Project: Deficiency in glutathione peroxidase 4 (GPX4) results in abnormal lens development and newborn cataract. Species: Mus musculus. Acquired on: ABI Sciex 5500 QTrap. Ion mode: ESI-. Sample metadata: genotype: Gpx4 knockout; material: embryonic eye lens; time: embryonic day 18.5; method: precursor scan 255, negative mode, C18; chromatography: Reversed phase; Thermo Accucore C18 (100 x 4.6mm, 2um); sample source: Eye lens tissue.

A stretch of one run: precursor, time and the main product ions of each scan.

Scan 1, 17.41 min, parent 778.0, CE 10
m/z 777.9 100, 613.9 66, 527.8 61, 340.9 33, 758.0 33, 314.0 31, 445.9 30, 624.0 28, 464.9 25, 599.8 23.

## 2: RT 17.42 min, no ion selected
m/z 358.8 100, 405.2 100, 322.6 75, 355.7 38.

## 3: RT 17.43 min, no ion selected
m/z 359.1 100, 566.2 91, 398.1 82, 534.2 68, 390.8 23.

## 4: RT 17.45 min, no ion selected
m/z 424.6 100, 338.0 67, 469.5 67.

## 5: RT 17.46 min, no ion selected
m/z 358.7 100, 511.3 24, 777.4 18, 362.8 15, 383.4 15.

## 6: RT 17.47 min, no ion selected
m/z 418.5 100, 301.2 73, 359.0 73, 448.0 36, 314.7 27, 445.0 27, 551.5 18.

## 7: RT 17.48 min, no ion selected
m/z 358.9 100, 319.9 56, 404.0 50.

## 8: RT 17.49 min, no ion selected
m/z 427.0 100, 420.0 44, 453.0 44, 357.8 37, 378.8 15.

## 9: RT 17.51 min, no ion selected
m/z 356.1 100, 340.0 57, 472.6 43, 417.2 36, 573.3 21.

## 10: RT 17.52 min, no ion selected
m/z 716.0 100, 406.0 80, 648.0 53, 314.6 47, 506.6 47, 338.6 33, 358.7 20.

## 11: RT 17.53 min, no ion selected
m/z 379.7 100, 314.3 79, 338.6 79, 407.2 71, 418.5 57, 359.4 36, 528.5 14.

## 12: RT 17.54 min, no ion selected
m/z 405.0 100, 438.0 89, 359.4 78, 301.6 56.

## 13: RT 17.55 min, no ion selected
m/z 361.0 100, 341.0 80, 443.6 50, 386.8 38, 312.8 25, 322.8 25, 501.8 18, 528.6 15, 333.5 5.

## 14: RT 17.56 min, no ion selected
m/z 320.5 100, 357.4 62, 501.2 33, 377.4 25, 384.4 21.

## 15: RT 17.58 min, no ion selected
m/z 448.8 100, 319.2 53, 506.0 53, 513.0 53.

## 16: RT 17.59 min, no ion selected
m/z 379.5 100, 301.2 77, 358.6 77, 459.0 62, 680.5 46.

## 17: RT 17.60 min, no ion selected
m/z 415.8 100, 314.4 95, 532.1 86, 358.0 57, 363.0 48, 443.0 43.

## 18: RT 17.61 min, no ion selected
m/z 358.7 100, 340.0 25, 362.0 25, 496.0 25, 505.2 25.

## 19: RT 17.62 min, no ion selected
m/z 535.0 100, 316.8 89, 459.0 83, 398.2 44, 446.0 22, 358.5 11.

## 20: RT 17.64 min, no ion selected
m/z 339.1 100, 358.2 79, 400.0 12, 366.3 9.

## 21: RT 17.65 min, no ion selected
m/z 778.6 100, 581.0 75, 420.7 58, 396.4 50, 542.8 42, 339.5 17, 388.0 17, 428.8 17.

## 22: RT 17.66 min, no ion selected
m/z 358.2 100, 353.3 31, 513.7 12.

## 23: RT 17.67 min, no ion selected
m/z 561.5 100, 304.8 67, 338.8 58, 395.4 50, 324.0 33.

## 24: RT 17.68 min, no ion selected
m/z 492.8 100, 358.8 90, 301.3 60, 546.8 50, 446.2 35, 578.4 30, 508.2 25.

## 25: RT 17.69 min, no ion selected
m/z 356.0 100, 321.8 56, 402.0 50, 648.9 50, 510.0 25, 339.5 19.

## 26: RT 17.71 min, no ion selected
m/z 472.9 100, 334.0 83, 593.7 67, 372.0 33, 386.0 33, 404.0 33.

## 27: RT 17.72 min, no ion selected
m/z 691.6 100, 400.7 60, 404.6 60, 302.0 40, 358.5 40, 464.3 30.

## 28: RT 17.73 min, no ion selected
m/z 622.0 100, 337.2 71, 779.8 48, 324.8 38, 406.0 38.

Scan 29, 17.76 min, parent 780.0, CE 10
m/z 536.0 100, 607.9 82, 390.9 68, 341.0 61, 760.0 61, 779.9 61, 532.0 58, 454.0 55, 471.9 53, 357.0 50.

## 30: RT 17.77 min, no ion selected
m/z 405.7 100, 315.5 93, 418.4 71, 358.8 50, 779.3 21.

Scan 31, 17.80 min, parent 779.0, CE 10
m/z 778.9 100, 554.9 64, 465.0 48, 595.0 45, 375.0 41, 530.9 41, 430.9 40, 493.0 39, 758.8 39, 329.0 38.

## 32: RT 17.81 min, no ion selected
m/z 357.4 100, 386.9 85, 426.0 44, 343.2 37, 406.3 37.

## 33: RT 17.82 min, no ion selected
m/z 450.5 100, 359.0 65, 404.0 53, 301.6 25, 377.4 12, 339.6 10.

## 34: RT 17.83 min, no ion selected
m/z 360.4 100, 318.2 60, 384.5 50, 325.6 40, 321.6 33, 744.2 27, 302.2 23, 402.5 13, 338.7 10, 351.3 10.

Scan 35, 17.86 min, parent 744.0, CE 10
m/z 743.9 100, 315.0 74, 426.0 58, 499.9 47, 309.1 39, 490.0 39, 452.0 37, 683.9 37, 723.9 37, 367.9 34.

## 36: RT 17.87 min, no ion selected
m/z 412.0 100, 403.6 28, 429.6 28, 318.0 22, 337.2 22, 395.2 22, 314.1 17, 385.4 17, 418.5 11.

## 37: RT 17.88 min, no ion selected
m/z 301.6 100, 647.2 40, 315.3 30, 335.3 30, 418.5 20, 717.5 20.

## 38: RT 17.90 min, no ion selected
m/z 566.0 100, 405.2 50, 655.3 38.

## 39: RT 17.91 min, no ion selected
m/z 359.1 100, 506.8 78, 341.0 67, 461.1 56, 470.4 56, 496.0 44, 321.4 33, 397.4 33, 484.5 11.

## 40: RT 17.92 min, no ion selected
m/z 323.6 100, 366.8 100, 399.6 100, 388.8 80, 429.4 60, 806.4 50, 469.8 40, 511.5 20.
